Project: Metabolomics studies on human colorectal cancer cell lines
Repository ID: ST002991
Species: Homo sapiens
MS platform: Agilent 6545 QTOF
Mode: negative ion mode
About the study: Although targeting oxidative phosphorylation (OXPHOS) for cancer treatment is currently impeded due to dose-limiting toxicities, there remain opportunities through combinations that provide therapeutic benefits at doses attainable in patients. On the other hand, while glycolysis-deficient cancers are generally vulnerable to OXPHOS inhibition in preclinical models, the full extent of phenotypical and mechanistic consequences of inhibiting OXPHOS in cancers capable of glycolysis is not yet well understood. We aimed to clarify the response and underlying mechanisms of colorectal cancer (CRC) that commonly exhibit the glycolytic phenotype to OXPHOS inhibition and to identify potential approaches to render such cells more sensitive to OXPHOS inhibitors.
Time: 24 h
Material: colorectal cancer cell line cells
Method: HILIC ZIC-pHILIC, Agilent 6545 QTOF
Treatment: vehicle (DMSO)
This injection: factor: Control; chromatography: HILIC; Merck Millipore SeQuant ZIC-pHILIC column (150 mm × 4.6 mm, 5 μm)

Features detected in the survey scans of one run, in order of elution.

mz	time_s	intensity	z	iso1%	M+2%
243.098	1049	2.4e3	-	-	-
603.984	1049	2.4e3	-	-	-
323.048	1050	1.0e4	-	-	-
797.032	1050	5.2e3	1	34	-
302.533	1050	5.1e3	-	-	-
224.041	1050	3.8e3	-	-	-
614.141	1050	3.0e3	-	-	-
563.067	1050	2.6e3	-	-	-
305.994	1050	2.2e3	-	-	-
297.991	1050	7.0e3	-	-	-
783.071	1050	2.1e3	-	-	-
375.970	1051	4.3e3	-	-	-
111.019	1051	3.0e3	-	-	-
164.000	1051	2.8e3	-	-	-
324.031	1051	2.6e3	-	-	-
709.047	1052	4.4e3	-	-	-
494.045	1052	3.5e3	-	-	-
614.057	1052	2.3e3	-	-	-
113.049	1052	2.2e3	-	-	-
384.982	1052	2.1e3	-	-	-
131.060	1053	8.8e3	-	-	-
631.070	1053	2.7e3	-	-	-
375.949	1054	9.1e3	-	-	-
632.070	1054	8.7e3	1	25	-
711.048	1054	4.6e3	-	-	-
819.013	1054	3.1e3	-	-	-
444.994	1054	2.4e3	-	-	-
394.998	1054	3.0e3	-	-	-
238.126	1054	2.3e3	-	-	-
302.553	1055	2.7e3	-	-	-
326.031	1055	2.4e3	-	-	-
352.098	1055	2.4e3	-	-	-
335.934	1056	2.7e3	-	-	-
331.000	1056	2.4e3	-	-	-
651.039	1056	4.5e3	1	33	-
321.129	1056	2.8e3	-	-	-
712.046	1056	2.6e3	-	-	-
112.040	1056	2.2e3	-	-	-
271.023	1057	2.5e3	-	-	-
732.026	1057	2.2e3	-	-	-
208.985	1058	4.3e3	-	-	-
673.020	1058	3.0e3	-	-	-
281.002	1058	2.5e3	-	-	-
639.043	1058	3.3e3	2	46	-
170.997	1058	2.8e3	-	-	-
756.000	1059	5.9e3	-	-	-
777.981	1059	4.3e3	-	-	-
156.945	1059	4.3e3	-	-	-
282.038	1060	3.4e3	-	-	-
661.025	1060	2.6e3	-	-	-
693.995	1060	3.1e3	-	-	-
469.943	1062	2.8e3	-	-	-
225.099	1062	2.2e3	-	-	-
417.094	1063	5.1e3	-	-	-
79.004	1063	3.0e3	-	-	-
234.939	1063	2.4e3	-	-	-
120.053	1063	4.5e3	-	-	-
147.045	1064	6.6e3	-	-	-
129.019	1064	3.7e3	-	-	-
140.012	1064	2.7e3	-	-	-
129.034	1065	2.1e3	-	-	-
234.923	1065	4.0e3	-	-	-
154.036	1065	2.5e3	-	-	-
174.971	1067	4.6e3	-	-	-
310.900	1067	3.3e3	-	-	-
117.033	1067	6.1e3	-	-	-
61.003	1067	5.3e3	-	-	-
258.940	1067	3.6e3	-	-	-
307.111	1067	3.3e3	-	-	-
236.030	1067	2.5e3	-	-	-
99.009	1067	2.2e3	-	-	-
560.899	1068	7.2e3	-	-	-
231.004	1068	2.9e3	-	-	-
174.957	1069	8.8e3	-	-	-
281.003	1069	2.5e3	-	-	-
603.986	1069	2.4e3	-	-	-
494.990	1069	2.1e3	-	-	-
444.994	1069	2.1e3	-	-	-
60.994	1070	1.1e4	-	-	-
233.942	1070	2.9e3	-	-	-
506.856	1071	2.2e3	-	-	-
257.926	1071	2.1e3	-	-	-
144.990	1071	2.1e3	-	-	-
144.975	1072	3.8e3	-	-	-
560.898	1073	7.2e3	-	-	-
228.949	1073	7.1e3	-	-	-
158.007	1073	2.2e3	-	-	-
352.097	1074	3.7e3	-	-	-
400.890	1075	5.2e3	-	-	-
162.960	1075	3.9e3	-	-	-
506.831	1075	4.2e3	-	-	-
234.940	1075	2.4e3	-	-	-
334.124	1076	4.0e3	-	-	-
612.795	1076	2.7e3	-	-	-
334.146	1076	2.3e3	-	-	-
400.868	1077	1.0e4	-	-	-
74.036	1077	5.9e3	-	-	-
144.045	1077	3.1e3	-	-	-
171.039	1078	2.9e3	-	-	-
824.722	1078	2.8e3	-	-	-
443.908	1079	2.6e3	-	-	-
281.002	1079	2.5e3	-	-	-
259.012	1079	2.4e3	-	-	-
339.924	1079	2.5e3	-	-	-
188.955	1080	8.1e3	-	-	-
440.860	1080	7.5e3	-	-	-
144.027	1080	2.2e3	-	-	-
603.985	1081	2.1e3	-	-	-
278.000	1081	3.1e3	-	-	-
188.017	1082	3.7e3	-	-	-
189.031	1082	2.7e3	-	-	-
377.937	1082	2.2e3	-	-	-
188.035	1083	3.4e3	-	-	-
189.012	1083	3.4e3	-	-	-
334.916	1085	5.4e3	-	-	-
231.059	1085	4.2e3	-	-	-
294.923	1086	7.0e3	-	-	-
546.824	1086	3.2e3	-	-	-
82.976	1086	2.4e3	-	-	-
302.927	1086	2.2e3	-	-	-
231.078	1086	2.2e3	-	-	-
126.031	1086	2.1e3	-	-	-
325.133	1087	3.6e3	-	-	-
325.113	1088	7.0e3	1	17	-
322.065	1088	3.1e3	-	-	-
388.109	1088	2.6e3	-	-	-
122.982	1090	1.1e4	-	-	-
322.044	1090	5.1e3	-	-	-
220.935	1093	2.2e3	-	-	-
325.135	1094	2.9e3	-	-	-
458.825	1095	2.9e3	-	-	-
436.844	1096	2.9e3	-	-	-
345.000	1096	2.1e3	-	-	-
560.898	1099	6.6e3	-	-	-
352.861	1099	4.0e3	-	-	-
286.890	1100	3.0e3	-	-	-
224.916	1100	2.7e3	-	-	-
264.908	1100	2.5e3	-	-	-
259.022	1100	7.9e3	-	-	-
101.025	1102	6.3e3	-	-	-
145.014	1102	4.6e3	-	-	-
388.837	1102	2.4e3	-	-	-
145.029	1102	2.2e3	-	-	-
101.036	1103	3.0e3	-	-	-
382.548	1104	3.1e3	-	-	-
103.016	1104	2.9e3	-	-	-
158.944	1104	2.9e3	-	-	-
403.554	1104	2.3e3	-	-	-
92.026	1105	2.1e3	-	-	-
103.004	1106	5.7e3	-	-	-
281.003	1106	2.5e3	-	-	-
852.105	1107	2.8e3	1	43	-
352.884	1108	2.4e3	-	-	-
244.986	1108	2.1e3	-	-	-
352.098	1110	3.1e3	-	-	-
527.969	1111	8.1e3	1	18	-
334.062	1112	2.5e3	-	-	-
233.942	1112	2.3e3	-	-	-
549.951	1113	4.2e3	1	19	-
571.931	1113	2.9e3	-	-	-
134.047	1113	4.8e3	-	-	-
134.061	1113	2.5e3	-	-	-
231.005	1114	2.5e3	-	-	-
560.898	1115	5.9e3	-	-	-
333.079	1117	9.5e3	1	16	-
156.959	1117	2.7e3	-	-	-
445.051	1117	2.3e3	-	-	-
154.994	1119	3.3e3	-	-	-
560.898	1121	6.3e3	-	-	-
400.889	1121	3.6e3	-	-	-
417.094	1122	3.6e3	-	-	-
257.925	1122	2.9e3	-	-	-
87.009	1122	2.6e3	-	-	-
236.988	1123	3.6e3	-	-	-
116.020	1123	2.4e3	-	-	-
337.926	1125	4.6e3	-	-	-
352.098	1125	2.6e3	-	-	-
1054.012	1125	2.5e3	-	-	-
71.024	1126	9.1e3	-	-	-
294.923	1126	6.1e3	-	-	-
394.997	1126	2.4e3	-	-	-
135.033	1127	2.9e3	-	-	-
174.971	1127	4.7e3	-	-	-
72.994	1129	2.4e3	-	-	-
403.017	1130	4.1e3	-	-	-
444.995	1130	2.4e3	-	-	-
402.994	1131	7.7e3	1	22	-
566.049	1131	3.8e3	-	-	-
238.979	1131	3.6e3	-	-	-
609.011	1131	3.0e3	-	-	-
630.991	1131	2.6e3	-	-	-
238.997	1131	2.1e3	-	-	-
66.010	1132	2.1e3	-	-	-
241.011	1133	2.7e3	-	-	-
400.890	1134	3.5e3	-	-	-
603.987	1134	2.5e3	-	-	-
352.097	1135	3.5e3	-	-	-
331.001	1136	2.4e3	-	-	-
587.029	1137	4.7e3	-	-	-
337.926	1137	4.6e3	-	-	-
544.965	1138	3.5e3	-	-	-
506.835	1138	2.1e3	-	-	-
416.842	1139	2.4e3	-	-	-
199.954	1139	2.2e3	-	-	-
257.932	1140	2.2e3	-	-	-
494.993	1140	2.1e3	-	-	-
380.014	1140	2.5e3	-	-	-
353.078	1140	2.1e3	-	-	-
144.990	1142	2.3e3	-	-	-
444.996	1142	2.1e3	-	-	-
196.903	1143	2.6e3	-	-	-
100.934	1144	2.6e3	-	-	-
100.986	1144	3.8e3	-	-	-
560.899	1145	5.6e3	-	-	-
194.939	1145	2.8e3	-	-	-
350.870	1145	2.7e3	-	-	-
189.030	1146	2.1e3	-	-	-
86.012	1148	4.2e3	-	-	-
77.981	1148	3.4e3	-	-	-
362.050	1148	6.6e3	1	20	-
337.926	1148	4.1e3	-	-	-
292.891	1150	1.1e4	-	-	-
233.924	1150	8.1e3	-	-	-
189.051	1150	4.6e3	-	-	-
362.072	1150	3.7e3	-	-	-
189.068	1151	2.4e3	-	-	-
234.924	1152	6.9e3	-	-	-
196.903	1152	2.3e3	-	-	-
231.004	1152	2.1e3	-	-	-
128.021	1152	3.4e3	-	-	-
258.940	1154	4.3e3	-	-	-
352.098	1154	4.2e3	1	30	-
293.891	1154	3.0e3	-	-	-
281.003	1154	2.6e3	-	-	-
370.869	1154	2.2e3	-	-	-
292.911	1154	6.2e3	-	-	-
444.972	1155	4.7e3	-	-	-
331.002	1155	2.3e3	-	-	-
115.921	1156	3.8e3	-	-	-
425.080	1156	3.0e3	-	-	-
311.168	1156	2.3e3	-	-	-
238.979	1157	4.4e3	-	-	-
444.995	1157	2.5e3	-	-	-
233.942	1157	4.4e3	-	-	-
310.922	1157	2.9e3	-	-	-
302.927	1157	2.3e3	-	-	-
259.921	1157	2.1e3	-	-	-
160.962	1157	2.1e3	-	-	-
310.901	1158	6.2e3	-	-	-
137.936	1158	3.1e3	-	-	-
275.088	1159	3.0e3	-	-	-
221.060	1159	2.3e3	-	-	-
275.108	1159	2.1e3	-	-	-
418.076	1159	3.0e3	-	-	-
173.974	1160	8.5e3	-	-	-
174.971	1160	7.2e3	-	-	-
155.962	1161	6.5e3	-	-	-
313.931	1161	4.7e3	-	-	-
306.097	1161	3.4e3	-	-	-
244.905	1161	3.3e3	-	-	-
394.998	1161	2.6e3	-	-	-
402.010	1161	2.4e3	-	-	-
313.952	1161	2.3e3	-	-	-
371.560	1161	3.2e3	-	-	-
214.914	1161	3.2e3	-	-	-
170.997	1161	2.6e3	-	-	-
421.065	1162	7.5e3	-	-	-
391.908	1162	2.5e3	-	-	-
156.946	1163	8.6e3	-	-	-
242.961	1163	3.9e3	-	-	-
241.965	1163	2.2e3	-	-	-
421.088	1163	3.5e3	1	26	-
257.925	1163	2.4e3	-	-	-
562.901	1164	3.3e3	-	-	-
189.031	1164	2.9e3	-	-	-
194.906	1164	2.7e3	-	-	-
310.876	1165	3.1e3	-	-	-
560.900	1165	5.6e3	-	-	-
130.993	1165	4.8e3	-	-	-
337.925	1165	4.0e3	-	-	-
352.098	1165	4.0e3	-	-	-
244.924	1165	2.2e3	-	-	-
430.972	1165	2.1e3	-	-	-
400.865	1166	2.4e3	-	-	-
234.004	1167	5.3e3	-	-	-
371.538	1167	5.2e3	2	48	-
234.023	1167	2.9e3	-	-	-
137.987	1167	2.4e3	-	-	-
132.031	1167	2.4e3	-	-	-
744.082	1169	5.5e3	1	31	-
293.175	1169	2.6e3	-	-	-
603.986	1170	2.3e3	-	-	-
298.988	1171	3.9e3	1	23	-
61.999	1171	8.9e3	-	-	-
242.052	1171	4.6e3	-	-	-
316.999	1171	3.1e3	-	-	-
155.080	1171	2.6e3	-	-	-
331.001	1172	2.5e3	-	-	-
79.019	1172	2.3e3	-	-	-
560.898	1173	4.9e3	-	-	-
299.010	1173	2.5e3	-	-	-
159.030	1173	8.0e3	-	-	-
352.097	1173	3.5e3	-	-	-
215.032	1174	5.0e3	-	-	-
215.050	1174	2.8e3	-	-	-
233.020	1174	2.8e3	-	-	-
307.002	1175	2.8e3	-	-	-
222.014	1175	2.7e3	-	-	-
221.029	1175	9.0e3	1	19	-
85.030	1175	8.5e3	-	-	-
241.030	1175	8.4e3	-	-	-
201.055	1175	8.1e3	-	-	-
241.051	1175	5.0e3	-	-	-
93.046	1175	2.5e3	-	-	-
223.045	1176	1.1e4	-	-	-
97.030	1176	7.0e3	-	-	-
242.069	1176	2.8e3	-	-	-
283.048	1177	1.0e4	-	-	-
282.034	1177	5.9e3	-	-	-
143.035	1177	3.2e3	-	-	-
141.034	1177	7.2e3	-	-	-
334.124	1177	2.6e3	-	-	-
85.041	1178	4.6e3	-	-	-
366.108	1178	3.8e3	-	-	-
89.025	1178	3.4e3	-	-	-
147.029	1178	3.3e3	-	-	-
126.028	1178	2.2e3	-	-	-
366.130	1178	2.1e3	-	-	-
89.036	1178	2.1e3	-	-	-
361.007	1179	5.2e3	1	23	-
159.045	1179	4.2e3	-	-	-
73.030	1179	4.0e3	-	-	-
205.052	1180	9.0e3	-	-	-
117.033	1180	8.1e3	-	-	-
367.126	1180	6.5e3	1	21	-
177.040	1180	6.0e3	-	-	-
97.042	1180	4.1e3	-	-	-
177.056	1180	3.0e3	-	-	-
322.998	1180	2.3e3	-	-	-
239.041	1180	8.1e3	-	-	-
101.037	1180	4.5e3	-	-	-
71.024	1180	4.1e3	-	-	-
118.051	1180	3.2e3	-	-	-
113.037	1180	3.0e3	-	-	-
611.170	1180	2.6e3	-	-	-
361.029	1180	2.4e3	-	-	-
267.159	1180	2.1e3	-	-	-
360.142	1181	1.1e4	1	29	-
113.025	1181	5.4e3	-	-	-
83.014	1181	2.9e3	-	-	-
419.055	1181	2.5e3	-	-	-
204.056	1181	2.5e3	-	-	-
162.049	1182	7.9e3	-	-	-
611.142	1182	4.1e3	-	-	-
240.024	1182	2.4e3	-	-	-
137.036	1182	2.2e3	-	-	-
71.014	1182	8.3e3	-	-	-
205.069	1182	4.5e3	-	-	-
257.029	1182	3.9e3	-	-	-
78.978	1182	2.9e3	-	-	-
182.064	1182	2.7e3	-	-	-
603.986	1182	2.2e3	-	-	-
101.025	1183	1.0e4	-	-	-
223.064	1183	5.1e3	-	-	-
163.050	1183	2.1e3	-	-	-
155.066	1184	5.3e3	1	18	-
217.030	1184	4.1e3	-	-	-
129.019	1184	3.7e3	-	-	-
88.013	1184	2.9e3	-	-	-
562.898	1184	2.4e3	-	-	-
223.170	1184	2.4e3	-	-	-
169.098	1186	2.4e3	-	-	-
257.003	1186	5.6e3	-	-	-
322.975	1186	3.7e3	-	-	-
111.008	1186	2.9e3	-	-	-
217.011	1187	4.4e3	-	-	-
217.029	1187	3.7e3	-	-	-
156.959	1188	3.0e3	-	-	-
338.949	1192	2.8e3	-	-	-
560.899	1194	4.8e3	-	-	-
174.971	1194	4.8e3	-	-	-
260.900	1195	2.7e3	-	-	-
78.977	1196	3.1e3	-	-	-
234.922	1196	2.8e3	-	-	-
310.900	1197	3.0e3	-	-	-
394.998	1198	2.5e3	-	-	-
260.879	1199	4.9e3	-	-	-
342.845	1199	2.2e3	-	-	-
417.077	1200	5.7e3	-	-	-
242.980	1200	2.4e3	-	-	-
482.961	1200	3.6e3	-	-	-
331.001	1200	2.2e3	-	-	-
366.844	1200	2.2e3	-	-	-
204.913	1201	8.0e3	-	-	-
326.851	1202	3.9e3	-	-	-
258.940	1202	3.6e3	-	-	-
204.930	1202	3.2e3	-	-	-
382.818	1204	2.9e3	-	-	-
231.006	1205	2.2e3	-	-	-
337.926	1206	3.5e3	-	-	-
